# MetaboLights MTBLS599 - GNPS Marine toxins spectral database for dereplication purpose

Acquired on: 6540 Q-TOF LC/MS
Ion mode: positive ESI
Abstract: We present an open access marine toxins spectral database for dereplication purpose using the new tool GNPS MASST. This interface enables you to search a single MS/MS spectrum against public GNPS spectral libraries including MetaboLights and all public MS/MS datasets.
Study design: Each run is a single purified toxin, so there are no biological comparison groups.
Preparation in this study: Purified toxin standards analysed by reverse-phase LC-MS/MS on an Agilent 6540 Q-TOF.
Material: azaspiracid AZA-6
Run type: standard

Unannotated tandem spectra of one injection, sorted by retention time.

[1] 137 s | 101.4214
>20% at m/z 62.9287 64.9268 77.0379 89.0597 67.0535.
5-20% at m/z 79.0536 81.0691 91.0530 65.0378 84.0807.

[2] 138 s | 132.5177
>20% at m/z 62.9285 64.9269 77.0384.
5-20% at m/z 91.0538 67.0538 79.0538 81.0697 90.9760 65.0381 70.0659.

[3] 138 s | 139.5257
>20% at m/z 62.9283 64.9268 77.0383 67.0538.
5-20% at m/z 79.0540 91.0537 81.0692 89.0603 65.0388 73.0276.

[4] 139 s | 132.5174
>20% at m/z 62.9285 64.9268 77.0387.
5-20% at m/z 91.0531 67.0535 79.0536 90.9753 89.0589 81.0698 65.0384.

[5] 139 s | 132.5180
>20% at m/z 62.9287 64.9268 77.0379.
5-20% at m/z 79.0537 91.0532 67.0541 81.0697 89.0588 73.0281 84.0808.

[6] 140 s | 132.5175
>20% at m/z 62.9285 64.9267 77.0378.
5-20% at m/z 91.0534 65.0378 67.0540 81.0693 79.0540 89.0593 90.9759.

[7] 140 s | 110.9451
>20% at m/z 62.9286 64.9268 77.0381.
5-20% at m/z 79.0546 67.0535 81.0697 91.0534 90.9756 65.0383 89.0590.

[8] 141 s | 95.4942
>20% at m/z 62.9285 64.9268 77.0378.
5-20% at m/z 91.0541 79.0535 67.0534 81.0690 84.0813 65.0386 69.0701.

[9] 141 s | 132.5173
>20% at m/z 62.9285 64.9266 77.0379 67.0533.
5-20% at m/z 79.0534 91.0538 81.0696 69.0700 90.9761 102.0901.

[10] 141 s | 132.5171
>20% at m/z 62.9287 64.9266 91.0533 77.0380.
5-20% at m/z 67.0536 81.0690 79.0531 123.0799 65.0377 95.0853.

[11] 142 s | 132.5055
>20% at m/z 62.9229 64.9210 77.0315 91.0457 79.0465.
5-20% at m/z 67.0475 81.0623 84.0722 90.9683 89.0509.

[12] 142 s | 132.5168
>20% at m/z 62.9287 64.9267 77.0380 91.0536.
5-20% at m/z 79.0538 67.0533 89.0593 81.0698 95.0840 65.0377.

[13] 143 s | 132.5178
>20% at m/z 62.9285 64.9268 77.0384 91.0537 79.0535.
5-20% at m/z 67.0539 81.0688 84.0805 89.0596 90.9753.

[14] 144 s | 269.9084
>20% at m/z 62.9287 64.9269 77.0385 67.0534.
5-20% at m/z 91.0533 81.0689 79.0538 89.0596 65.0375 105.0679.

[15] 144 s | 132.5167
>20% at m/z 62.9286 64.9268 77.0380 79.0541 81.0698 91.0539.
5-20% at m/z 67.0538 65.0381 69.0691 123.0794.

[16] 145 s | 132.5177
>20% at m/z 62.9286 64.9269 77.0380 67.0532 79.0532.
5-20% at m/z 91.0536 81.0695 89.0595 65.0383 90.9755.

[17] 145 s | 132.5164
>20% at m/z 62.9287 64.9265 77.0382 67.0538 91.0534.
5-20% at m/z 65.0383 79.0545 81.0695 69.0696 93.0689.

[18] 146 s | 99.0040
>20% at m/z 62.9286 64.9269 77.0382 79.0531 67.0537.
5-20% at m/z 91.0534 89.0589 81.0690 90.9754 65.0382.

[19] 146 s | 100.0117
>20% at m/z 62.9287 64.9269 77.0377 91.0539 67.0532.
5-20% at m/z 79.0536 90.9762 81.0691 89.0599 93.0687.

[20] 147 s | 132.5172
>20% at m/z 62.9286 77.0383 64.9264 91.0537.
5-20% at m/z 79.0536 67.0539 89.0591 90.9765 95.0844 69.0697.

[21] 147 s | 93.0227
>20% at m/z 62.9287 64.9269 77.0381.
5-20% at m/z 91.0541 67.0544 89.0587 81.0693 79.0533 90.9760 65.0385.

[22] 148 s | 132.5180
>20% at m/z 62.9288 64.9271 77.0379 79.0540.
5-20% at m/z 81.0690 67.0538 91.0535 90.9755 89.0597 73.0273.

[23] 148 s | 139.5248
>20% at m/z 62.9287 64.9268 77.0383 91.0535.
5-20% at m/z 79.0541 67.0537 81.0691 89.0594 105.0689 95.0839.

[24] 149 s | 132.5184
>20% at m/z 62.9286 64.9268 77.0385 79.0541.
5-20% at m/z 67.0541 89.0591 91.0533 81.0698 65.0380 105.0695.

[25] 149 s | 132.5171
>20% at m/z 62.9287 64.9265 77.0380.
5-20% at m/z 67.0535 81.0691 91.0537 79.0543 69.0698 90.9767 89.0597.

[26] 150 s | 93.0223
>20% at m/z 62.9286 64.9271 77.0381 79.0540.
5-20% at m/z 67.0536 91.0539 89.0589 90.9762 65.0383 81.0687.

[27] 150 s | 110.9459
>20% at m/z 62.9287 64.9269 77.0384.
5-20% at m/z 91.0539 79.0543 67.0539 81.0699 90.9760 89.0590 84.0811.

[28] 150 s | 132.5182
>20% at m/z 62.9287 64.9265 77.0383.
5-20% at m/z 81.0695 91.0536 79.0535 67.0543 89.0588 65.0382 73.0280.

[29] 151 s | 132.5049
>20% at m/z 62.9226 64.9201 77.0308 67.0469 91.0451.
5-20% at m/z 81.0608 73.0211 102.0796 123.0681 89.0503.

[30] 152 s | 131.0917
>20% at m/z 62.9285 64.9270 77.0379.
5-20% at m/z 91.0542 79.0544 67.0536 81.0694 89.0595 65.0381 73.0279.

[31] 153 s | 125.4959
>20% at m/z 62.9287 64.9271 77.0379 91.0538.
5-20% at m/z 67.0532 81.0691 90.9760 79.0537 102.0899 93.0691.

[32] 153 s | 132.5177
>20% at m/z 62.9287 64.9262 77.0381.
5-20% at m/z 81.0684 91.0523 79.0540 65.0384 89.0592 90.9762 67.0533.

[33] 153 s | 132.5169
>20% at m/z 62.9287 64.9266 77.0383 81.0696.
5-20% at m/z 91.0537 89.0594 79.0536 87.0436 84.0805 102.0901.

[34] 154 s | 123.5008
>20% at m/z 62.9286 64.9268 77.0380.
5-20% at m/z 89.0598 91.0535 79.0538 81.0687 67.0535 102.0901 95.0842.

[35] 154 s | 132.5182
>20% at m/z 62.9287 64.9272 77.0373 67.0535.
5-20% at m/z 91.0535 123.0796 81.0691 79.0539 89.0590 95.0857.

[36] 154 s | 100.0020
>20% at m/z 62.9222 64.9203 77.0308.
5-20% at m/z 89.0503 79.0462 69.0633 81.0615 91.0445 67.0471 65.0319.

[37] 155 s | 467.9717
>20% at m/z 62.9287 64.9269 77.0378 91.0538 67.0533.
5-20% at m/z 79.0537 81.0690 89.0587 90.9768 123.0787.

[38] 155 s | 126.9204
>20% at m/z 62.9286 77.0383 64.9271 91.0535.
5-20% at m/z 81.0693 79.0542 93.0699 67.0535 90.9752 65.0381.

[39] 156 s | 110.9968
>20% at m/z 62.9286 64.9263 77.0381 81.0692.
5-20% at m/z 91.0539 79.0539 67.0534 89.0590 90.9761 65.0378.

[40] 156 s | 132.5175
>20% at m/z 62.9284 64.9266 77.0384 91.0532.
5-20% at m/z 81.0687 67.0543 89.0590 123.0802 102.0905 107.0842.

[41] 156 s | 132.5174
>20% at m/z 62.9285 64.9267 77.0381.
5-20% at m/z 81.0692 91.0535 89.0596 67.0537 79.0539 102.0904 93.0692.

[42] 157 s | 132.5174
>20% at m/z 62.9284 64.9268 77.0383 91.0537.
5-20% at m/z 79.0543 67.0534 90.9760 95.0847 89.0590 102.0911.

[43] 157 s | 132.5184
>20% at m/z 62.9285 64.9269 77.0377.
5-20% at m/z 67.0533 79.0537 81.0690 91.0540 123.0802 89.0584 90.9759.

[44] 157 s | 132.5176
>20% at m/z 62.9285 64.9269 77.0387 91.0535.
5-20% at m/z 89.0586 81.0690 67.0530 123.0794 79.0549 93.0688.

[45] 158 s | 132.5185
>20% at m/z 62.9286 64.9266 77.0381 91.0538.
5-20% at m/z 67.0537 90.9755 79.0534 81.0698 93.0689 95.0848.

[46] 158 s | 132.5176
>20% at m/z 62.9286 64.9264 77.0379.
5-20% at m/z 91.0539 79.0529 89.0594 81.0697 67.0541 90.9768 65.0381.

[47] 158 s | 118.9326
>20% at m/z 62.9284 64.9265 77.0382 79.0543.
5-20% at m/z 91.0539 81.0697 67.0537 65.0381 89.0584 73.0283.

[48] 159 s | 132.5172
>20% at m/z 62.9285 64.9268 77.0379 79.0535.
5-20% at m/z 81.0687 67.0532 91.0532 102.0907 65.0387 90.9756.

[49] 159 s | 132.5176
>20% at m/z 62.9285 64.9267 77.0376.
5-20% at m/z 91.0535 81.0689 67.0535 90.9767 79.0534 89.0588 93.0694.

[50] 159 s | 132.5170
>20% at m/z 62.9286 64.9267 77.0379.
5-20% at m/z 91.0547 79.0542 89.0594 67.0536 90.9766 102.0909 81.0693.

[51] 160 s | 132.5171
>20% at m/z 62.9283 64.9264 77.0380 91.0537 67.0543.
5-20% at m/z 79.0535 89.0585 81.0693 65.0385 123.0807.

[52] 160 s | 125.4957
>20% at m/z 62.9286 64.9266 77.0384.
5-20% at m/z 91.0542 90.9767 65.0384 67.0541 79.0536 81.0694 73.0278.

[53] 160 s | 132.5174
>20% at m/z 62.9286 64.9264 77.0381.
5-20% at m/z 79.0536 81.0693 91.0533 69.0692 102.0902 89.0588 65.0386.

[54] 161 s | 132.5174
>20% at m/z 62.9287 64.9267 77.0382 91.0542.
5-20% at m/z 79.0538 89.0591 73.0283 81.0688 67.0537 87.0430.

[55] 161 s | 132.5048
>20% at m/z 62.9225 64.9202 77.0303 91.0448.
5-20% at m/z 89.0506 79.0462 67.0474 81.0612 65.0321 84.0719.

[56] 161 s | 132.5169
>20% at m/z 62.9286 64.9268 77.0384.
5-20% at m/z 67.0527 79.0541 81.0689 89.0594 91.0537 93.0679 65.0379.

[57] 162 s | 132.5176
>20% at m/z 62.9283 64.9266 77.0382 91.0534.
5-20% at m/z 79.0534 67.0539 89.0598 123.0791 105.0685 65.0378.

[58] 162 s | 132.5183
>20% at m/z 62.9286 64.9270 91.0536.
5-20% at m/z 79.0537 81.0691 77.0380 93.0701 67.0536 90.9762 89.0589.

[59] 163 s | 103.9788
>20% at m/z 62.9225 64.9207 77.0304 67.0466.
5-20% at m/z 81.0611 91.0449 79.0455 89.0509 90.9664 93.0600.

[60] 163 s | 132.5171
>20% at m/z 62.9287 64.9267 77.0383 91.0534 67.0538 81.0691.
5-20% at m/z 79.0541 89.0585 93.0694 90.9751.

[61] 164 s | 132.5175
>20% at m/z 62.9283 64.9268 77.0381 91.0537.
5-20% at m/z 67.0535 89.0592 79.0529 123.0798 65.0374 81.0689.

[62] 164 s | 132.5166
>20% at m/z 62.9285 64.9263 77.0380.
5-20% at m/z 81.0697 79.0541 67.0536 89.0598 91.0536 123.0800 69.0693.

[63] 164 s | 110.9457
>20% at m/z 62.9287 64.9263 77.0382 91.0539.
5-20% at m/z 79.0538 67.0540 89.0593 81.0701 95.0849 93.0693.

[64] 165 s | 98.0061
>20% at m/z 62.9285 64.9265 91.0538 77.0382.
5-20% at m/z 81.0698 89.0597 67.0534 79.0530 95.0846 65.0377.

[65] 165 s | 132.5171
>20% at m/z 62.9285 77.0383 64.9266 81.0698.
5-20% at m/z 91.0535 67.0536 79.0537 65.0385 87.0434 90.9752.

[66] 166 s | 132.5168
>20% at m/z 62.9287 64.9266 77.0377 67.0543 91.0536 79.0535.
5-20% at m/z 89.0597 81.0686 87.0437 105.0695.

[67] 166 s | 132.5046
>20% at m/z 62.9227 64.9207 77.0306.
5-20% at m/z 67.0472 91.0451 79.0463 65.0322 123.0672 87.0353 81.0608.

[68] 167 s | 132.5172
>20% at m/z 62.9289 64.9266 77.0378 91.0540.
5-20% at m/z 81.0696 79.0536 67.0540 73.0284 89.0595 69.0697.

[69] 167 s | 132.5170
>20% at m/z 62.9287 64.9269 77.0385 91.0533.
5-20% at m/z 67.0541 79.0526 81.0693 90.9761 71.0493 87.0439.

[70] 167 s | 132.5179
>20% at m/z 62.9286 64.9273 77.0381.
5-20% at m/z 79.0540 91.0524 67.0539 81.0693 89.0592 65.0379 90.9753.

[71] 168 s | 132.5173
>20% at m/z 62.9287 64.9264 77.0379.
5-20% at m/z 91.0538 79.0536 67.0536 95.0845 81.0690 73.0285 65.0376.

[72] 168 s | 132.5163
>20% at m/z 62.9285 64.9269 77.0380 79.0538.
5-20% at m/z 67.0541 91.0540 89.0596 81.0684 107.0844 73.0280.

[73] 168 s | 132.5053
>20% at m/z 62.9228 64.9205 77.0316.
5-20% at m/z 91.0459 67.0474 81.0623 79.0467 65.0325 89.0501 123.0686.

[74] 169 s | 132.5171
>20% at m/z 62.9288 64.9265 77.0384 91.0538 79.0534 67.0538.
5-20% at m/z 89.0594 81.0697 71.0486 102.0913.

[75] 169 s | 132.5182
>20% at m/z 62.9287 64.9265 77.0384 91.0535.
5-20% at m/z 79.0542 89.0591 81.0694 67.0541 102.0899 69.0691.

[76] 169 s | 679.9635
>20% at m/z 62.9285 64.9268 77.0383 89.0599 79.0540.
5-20% at m/z 91.0531 67.0545 81.0689 102.0913 93.0694.

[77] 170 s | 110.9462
>20% at m/z 62.9286 64.9266 77.0375 91.0533 81.0694.
5-20% at m/z 89.0593 79.0535 67.0532 65.0383 71.0491.

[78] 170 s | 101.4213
>20% at m/z 62.9285 64.9268 77.0378 91.0534.
5-20% at m/z 67.0534 89.0596 81.0690 65.0381 73.0278 95.0847.

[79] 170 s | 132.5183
>20% at m/z 62.9289 64.9269 77.0380 79.0537 81.0702 91.0537 67.0536.
5-20% at m/z 93.0699 102.0908 65.0377.

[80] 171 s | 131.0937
>20% at m/z 62.9287 64.9267 77.0379 91.0540 79.0540.
5-20% at m/z 67.0538 81.0696 65.0385 102.0913 71.0496.

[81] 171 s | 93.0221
>20% at m/z 62.9286 64.9271 77.0385.
5-20% at m/z 67.0537 79.0539 81.0688 91.0539 80.0510 89.0595 70.0650.

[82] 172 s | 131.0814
>20% at m/z 62.9230 64.9206 77.0313.
5-20% at m/z 67.0472 81.0622 79.0465 91.0460 89.0512 73.0213 95.0768.

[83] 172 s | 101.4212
>20% at m/z 62.9286 64.9266 77.0381.
5-20% at m/z 91.0539 67.0539 79.0537 89.0595 81.0690 69.0690 71.0496.

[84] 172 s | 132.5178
>20% at m/z 62.9287 64.9270 77.0383.
5-20% at m/z 91.0532 67.0537 79.0534 89.0596 73.0275 95.0845 93.0692.

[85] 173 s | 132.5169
>20% at m/z 62.9287 64.9269 77.0384.
5-20% at m/z 65.0381 67.0541 91.0531 81.0689 89.0597 79.0537 71.0491.

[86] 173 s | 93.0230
>20% at m/z 62.9287 64.9267 77.0382.
5-20% at m/z 91.0537 79.0526 81.0692 65.0383 67.0535 89.0592 90.9765.

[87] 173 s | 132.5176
>20% at m/z 62.9285 64.9265 77.0381.
5-20% at m/z 79.0532 81.0690 91.0536 93.0693 67.0536 105.0691 90.9759.

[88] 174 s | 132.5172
>20% at m/z 62.9287 64.9266 77.0383.
5-20% at m/z 91.0534 81.0699 79.0535 67.0532 90.9765 65.0379 93.0694.

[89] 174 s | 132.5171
>20% at m/z 62.9286 64.9270 77.0380.
5-20% at m/z 67.0537 81.0697 91.0536 87.0434 79.0531 123.0804 73.0278.

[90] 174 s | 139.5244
>20% at m/z 62.9286 64.9270 77.0380.
5-20% at m/z 91.0537 81.0690 79.0541 67.0537 89.0586 65.0384 70.0651.

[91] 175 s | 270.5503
>20% at m/z 62.9287 77.0387 64.9271.
5-20% at m/z 67.0538 79.0533 89.0579 81.0693 91.0539 71.0494 95.0845.

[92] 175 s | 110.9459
>20% at m/z 62.9286 64.9267 77.0376 79.0533 91.0537.
5-20% at m/z 67.0540 65.0388 89.0593 105.0688 81.0694.

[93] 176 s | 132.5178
>20% at m/z 62.9287 64.9267 77.0381 91.0533.
5-20% at m/z 67.0534 81.0692 79.0535 71.0486 89.0593 95.0857.

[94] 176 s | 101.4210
>20% at m/z 62.9287 64.9266 77.0384 67.0535.
5-20% at m/z 91.0537 79.0537 81.0698 89.0595 87.0443 69.0700.

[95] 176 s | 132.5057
>20% at m/z 62.9230 64.9210 77.0311 67.0475.
5-20% at m/z 91.0452 81.0621 79.0468 73.0212 89.0518 95.0762.

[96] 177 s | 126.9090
>20% at m/z 62.9229 64.9208 77.0315.
5-20% at m/z 91.0456 67.0481 89.0512 81.0625 65.0322 79.0470 71.0418.

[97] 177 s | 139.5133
>20% at m/z 62.9228 64.9205 77.0311 91.0451.
5-20% at m/z 79.0468 67.0481 89.0508 81.0620 93.0602 105.0589.

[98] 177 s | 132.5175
>20% at m/z 62.9286 64.9273 77.0378 79.0542 81.0698 91.0538.
5-20% at m/z 67.0539 73.0283 89.0589 90.9759.

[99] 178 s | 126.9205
>20% at m/z 62.9286 77.0382 64.9266 67.0538 65.0381.
5-20% at m/z 79.0542 91.0535 81.0691 84.0804 89.0590.

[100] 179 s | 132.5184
>20% at m/z 62.9287 64.9267 77.0375.
5-20% at m/z 91.0537 89.0591 79.0534 67.0534 81.0685 65.0387 93.0682.

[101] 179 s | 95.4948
>20% at m/z 62.9286 64.9267 77.0384 91.0536.
5-20% at m/z 81.0686 79.0539 67.0543 89.0583 71.0481 65.0382.

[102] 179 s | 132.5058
>20% at m/z 62.9227 64.9207 77.0309.
5-20% at m/z 79.0463 89.0509 67.0472 91.0454 81.0619 97.0556 123.0684.

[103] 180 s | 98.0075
>20% at m/z 62.9288 64.9269 77.0381.
5-20% at m/z 67.0537 91.0538 89.0587 79.0538 81.0699 69.0683 65.0385.

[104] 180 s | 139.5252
>20% at m/z 62.9287 64.9269 77.0384.
5-20% at m/z 79.0535 67.0541 65.0379 81.0685 91.0533 123.0795 89.0585.

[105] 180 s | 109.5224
>20% at m/z 62.9286 64.9264 77.0378 91.0536.
5-20% at m/z 67.0539 65.0376 79.0530 105.0687 71.0487 87.0435.

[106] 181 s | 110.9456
>20% at m/z 62.9285 64.9269 77.0381.
5-20% at m/z 91.0537 67.0539 81.0697 79.0536 90.9756 105.0690 73.0277.

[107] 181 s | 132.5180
>20% at m/z 62.9284 64.9264 77.0382 79.0535.
5-20% at m/z 91.0535 81.0694 67.0543 73.0277 90.9764 89.0594.

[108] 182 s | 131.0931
>20% at m/z 62.9285 64.9267 77.0385.
5-20% at m/z 67.0536 79.0535 91.0536 89.0598 90.9756 81.0692 107.0839.

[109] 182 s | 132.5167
>20% at m/z 62.9286 64.9267 77.0378 67.0527 79.0540 91.0535.
5-20% at m/z 89.0594 81.0696 90.9752 87.0438.

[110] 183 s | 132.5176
>20% at m/z 62.9286 64.9266 77.0378 81.0699 91.0531.
5-20% at m/z 79.0543 67.0534 93.0690 69.0695 65.0383.

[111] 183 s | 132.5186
>20% at m/z 62.9285 64.9267 77.0381 67.0538 91.0532.
5-20% at m/z 81.0695 79.0536 89.0587 93.0691 72.9372.

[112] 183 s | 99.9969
>20% at m/z 62.9285 64.9268 77.0381 79.0537.
5-20% at m/z 67.0538 89.0589 91.0539 81.0686 70.0651 73.0282.

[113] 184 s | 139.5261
>20% at m/z 62.9285 64.9268 77.0382 91.0541 67.0535 79.0532.
5-20% at m/z 81.0697 105.0687 71.0484 89.0586.

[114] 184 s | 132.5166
>20% at m/z 62.9286 64.9264 77.0381 91.0540.
5-20% at m/z 79.0540 67.0537 90.9758 123.0801 81.0693 71.0482.

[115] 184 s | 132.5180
>20% at m/z 62.9286 64.9267 77.0380 67.0534 79.0539.
5-20% at m/z 91.0539 89.0599 81.0688 105.0696 90.9756.

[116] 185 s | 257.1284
>20% at m/z 62.9285 64.9263 77.0378 67.0544.
5-20% at m/z 91.0538 81.0694 89.0599 65.0379 79.0535 87.0426.

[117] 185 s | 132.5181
>20% at m/z 62.9285 64.9267 77.0381 67.0541 91.0539.
5-20% at m/z 81.0689 79.0537 89.0592 71.0498 95.0845.

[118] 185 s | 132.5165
>20% at m/z 62.9286 77.0379 64.9268 91.0543 67.0539 79.0539.
5-20% at m/z 89.0591 123.0795 105.0696 81.0689.
